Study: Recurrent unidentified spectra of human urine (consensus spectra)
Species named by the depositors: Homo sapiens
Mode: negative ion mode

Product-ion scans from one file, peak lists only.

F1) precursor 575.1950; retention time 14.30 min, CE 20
88.9879:5
507.2062:100
575.1943:32

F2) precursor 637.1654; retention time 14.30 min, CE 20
112.9855:100
569.1768:92

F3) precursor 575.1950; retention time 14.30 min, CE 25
88.9879:5
507.2062:100
575.1942:29

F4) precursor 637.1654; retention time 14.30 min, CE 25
112.9855:73
569.1767:100

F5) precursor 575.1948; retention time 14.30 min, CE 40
88.9878:6
101.0239:4
113.0239:3
141.0168:60
164.9782:6
185.0431:29
189.0766:4
229.0694:11
233.1029:4
273.0956:4
317.1214:4
321.1555:4
409.2076:4
459.1831:14
473.0884:4
473.1980:6
507.2061:100
517.1162:3
517.1874:33
575.1938:11

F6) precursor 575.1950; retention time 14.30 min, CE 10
88.9878:7
507.2062:56
575.1940:100

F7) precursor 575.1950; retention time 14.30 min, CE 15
88.9879:5
507.2062:100
575.1940:46

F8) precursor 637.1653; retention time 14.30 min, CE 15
112.9855:100
569.1766:47
637.1652:8

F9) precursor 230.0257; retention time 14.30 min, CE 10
79.9572:1
184.9503:4
185.8844:1
190.0470:2
230.0254:100

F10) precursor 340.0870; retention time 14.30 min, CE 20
113.0242:1
124.0073:8
162.0229:1
193.0353:2
211.0360:1
260.0923:1
325.0935:1
340.0863:100

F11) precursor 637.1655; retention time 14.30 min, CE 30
112.9855:50
569.1768:100

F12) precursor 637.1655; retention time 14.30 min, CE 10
112.9855:100
569.1767:17
637.1643:43

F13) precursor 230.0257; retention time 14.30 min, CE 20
79.9572:43
150.0638:7
184.9504:9
185.9993:7
190.0469:91
212.1008:4
230.0254:100

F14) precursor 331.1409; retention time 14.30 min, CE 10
236.0000:1
331.1404:100

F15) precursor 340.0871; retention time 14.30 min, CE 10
162.0228:1
190.9284:1
193.0355:3
340.0863:100

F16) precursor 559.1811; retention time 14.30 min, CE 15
197.0067:1
240.9637:1
383.1472:2
559.1797:100

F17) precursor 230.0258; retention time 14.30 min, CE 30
79.9572:100
106.0422:6
135.0405:5
140.9604:4
149.0607:7
150.0686:13
156.9554:4
163.0763:5
175.0764:10
184.9503:8
185.9993:18
187.0877:4
190.0470:67
193.0870:3
199.0070:4
213.0227:7
215.0700:5

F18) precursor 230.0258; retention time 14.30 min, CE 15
79.9572:7
150.0639:2
184.9502:4
185.9992:1
190.0469:14
212.1009:1
230.0254:100

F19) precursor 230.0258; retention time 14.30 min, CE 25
79.9572:65
150.0661:7
175.0764:3
184.9503:10
185.9992:11
190.0470:100
213.0227:4
230.0256:19

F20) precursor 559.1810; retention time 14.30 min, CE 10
559.1797:100

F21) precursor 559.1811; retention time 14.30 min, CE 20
113.0239:2
135.0061:6
153.0168:4
174.9554:1
175.0241:2
197.0068:8
240.9643:1
383.1481:12
544.1557:2
559.1798:100

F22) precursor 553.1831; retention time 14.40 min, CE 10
377.1500:3
553.1825:100

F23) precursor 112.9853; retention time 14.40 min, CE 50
68.9954:100

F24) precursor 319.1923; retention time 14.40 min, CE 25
275.2019:1
319.1917:100

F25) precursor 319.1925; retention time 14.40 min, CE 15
319.1918:100

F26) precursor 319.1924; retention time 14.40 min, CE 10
319.1918:100

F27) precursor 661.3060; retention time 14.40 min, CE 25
172.9897:4
437.2039:21
467.2142:87
468.2165:5
481.2305:7
485.2252:13
511.2404:100
512.2429:5
529.2509:39
643.2936:13

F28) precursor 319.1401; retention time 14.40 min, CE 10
174.9554:1
189.0947:1
274.1445:1
274.8807:1
319.1396:100

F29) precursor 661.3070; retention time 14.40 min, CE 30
113.0239:3
113.0353:5
130.0868:3
131.0458:6
174.9557:5
209.0928:6
217.1191:4
267.0990:7
393.2143:9
411.2251:6
437.2044:66
441.2363:5
449.2047:6
455.2156:3
467.2150:100
481.2310:8
485.2256:18
511.2411:38
529.2517:18

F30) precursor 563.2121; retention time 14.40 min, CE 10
387.1788:2
495.2235:9
563.2110:100
